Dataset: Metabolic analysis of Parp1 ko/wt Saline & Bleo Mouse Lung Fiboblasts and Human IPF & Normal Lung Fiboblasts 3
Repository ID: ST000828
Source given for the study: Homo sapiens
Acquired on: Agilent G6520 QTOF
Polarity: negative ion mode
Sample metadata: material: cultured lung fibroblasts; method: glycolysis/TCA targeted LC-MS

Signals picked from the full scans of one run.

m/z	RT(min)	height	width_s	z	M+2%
305.016	32.43	9.3e2	15	-	-
345.087	32.45	8.8e2	32	-	-
269.245	32.46	9.1e2	29	-	-
210.932	32.51	1.1e3	5	-	-
725.501	32.53	1.1e3	11	-	-
263.051	32.55	1.3e3	16	-	-
173.005	32.56	7.9e2	14	-	-
271.086	32.58	8.9e2	21	-	-
225.079	32.61	9.1e2	11	-	-
116.970	32.63	1.4e3	118	-	-
258.921	32.63	7.4e2	13	-	-
725.511	32.65	9.9e2	12	-	-
265.148	32.65	7.2e2	18	-	-
210.929	32.66	1.1e3	52	-	-
435.083	32.66	7.4e2	42	-	-
177.040	32.68	7.4e2	13	-	-
132.900	32.68	7.1e2	24	-	-
984.002	32.70	1.8e3	13	-	-
174.990	32.70	9.1e2	58	-	-
263.054	32.71	1.2e3	10	-	-
176.986	32.71	9.2e2	18	-	-
223.021	32.73	8.6e2	27	-	-
603.956	32.73	7.6e2	10	-	-
171.101	32.75	1.1e3	35	-	-
305.021	32.75	9.5e2	20	-	-
152.931	32.75	8.5e2	11	-	-
723.485	32.80	1.3e3	92	-	-
235.179	32.81	1.2e3	53	-	-
884.006	32.81	8.0e2	86	-	-
279.231	32.81	7.7e2	36	-	-
150.934	32.85	9.2e2	49	-	-
183.005	32.85	8.9e2	55	-	-
208.071	32.86	1.7e3	195	-	-
293.176	32.86	8.8e2	15	-	-
253.216	32.88	1.4e3	23	-	-
417.072	32.88	7.6e2	24	-	-
603.962	32.88	7.4e2	12	-	-
263.056	32.91	1.2e3	6	-	-
176.990	32.93	1.1e3	12	-	-
199.168	32.93	8.3e2	49	-	-
225.079	32.93	8.3e2	14	-	-
274.051	32.95	1.5e3	61	-	-
757.980	32.95	7.7e2	27	-	-
152.936	32.95	7.5e2	9	-	-
151.053	32.96	9.8e2	33	-	-
723.975	32.96	9.1e2	14	-	-
724.983	32.96	8.8e2	60	-	-
271.083	32.98	7.6e2	31	-	-
1008.004	33.01	1.2e3	74	-	-
258.919	33.06	8.0e2	22	-	-
176.987	33.08	1.0e3	19	-	-
303.228	33.08	7.8e2	14	-	-
253.214	33.16	1.0e3	5	-	-
269.247	33.18	8.2e2	26	-	-
345.088	33.18	7.9e2	37	-	-
982.308	33.21	7.6e2	7	-	-
737.485	33.23	7.5e2	19	-	-
210.927	33.25	1.0e3	10	-	-
724.488	33.25	1.0e3	63	-	-
223.018	33.25	7.4e2	15	-	-
469.943	33.28	7.1e2	33	-	-
274.052	33.30	1.1e3	23	-	-
116.973	33.30	1.1e3	8	-	-
269.243	33.38	7.5e2	9	-	-
1034.983	33.40	9.1e2	10	-	-
130.087	33.40	8.9e2	31	-	-
232.922	33.40	8.1e2	22	-	-
796.025	33.41	9.4e2	9	-	-
194.906	33.45	1.8e3	27	-	-
150.933	33.45	9.3e2	28	-	-
171.101	33.46	1.1e3	41	-	-
177.042	33.46	8.0e2	16	-	-
116.928	33.48	9.9e2	70	-	-
248.042	33.50	1.8e3	106	-	-
263.053	33.50	1.2e3	44	-	-
129.093	33.51	8.2e2	8	-	-
417.072	33.53	9.0e2	40	-	-
305.019	33.55	1.0e3	20	-	-
325.016	33.55	7.5e2	19	-	-
171.136	33.58	1.7e3	60	-	-
152.935	33.60	7.4e2	9	-	-
150.936	33.60	7.3e2	8	-	-
357.931	33.63	9.8e2	7	-	-
303.231	33.63	7.1e2	59	-	-
232.924	33.66	8.0e2	56	-	-
235.179	33.68	1.1e3	61	-	-
305.244	33.70	7.2e2	13	-	-
176.987	33.71	1.1e3	25	-	-
340.993	33.76	7.8e2	8	-	-
263.049	33.78	1.3e3	12	-	-
593.979	33.80	7.4e2	12	-	-
1036.072	33.80	7.1e2	8	-	-
299.001	33.81	9.8e2	78	-	-
195.032	33.81	7.1e2	34	-	-
345.086	33.83	1.0e3	56	-	-
129.090	33.83	9.3e2	71	-	-
211.062	33.83	7.3e2	24	-	-
151.053	33.86	1.0e3	25	-	-
305.014	33.86	9.9e2	7	-	-
199.169	33.86	8.4e2	51	-	-
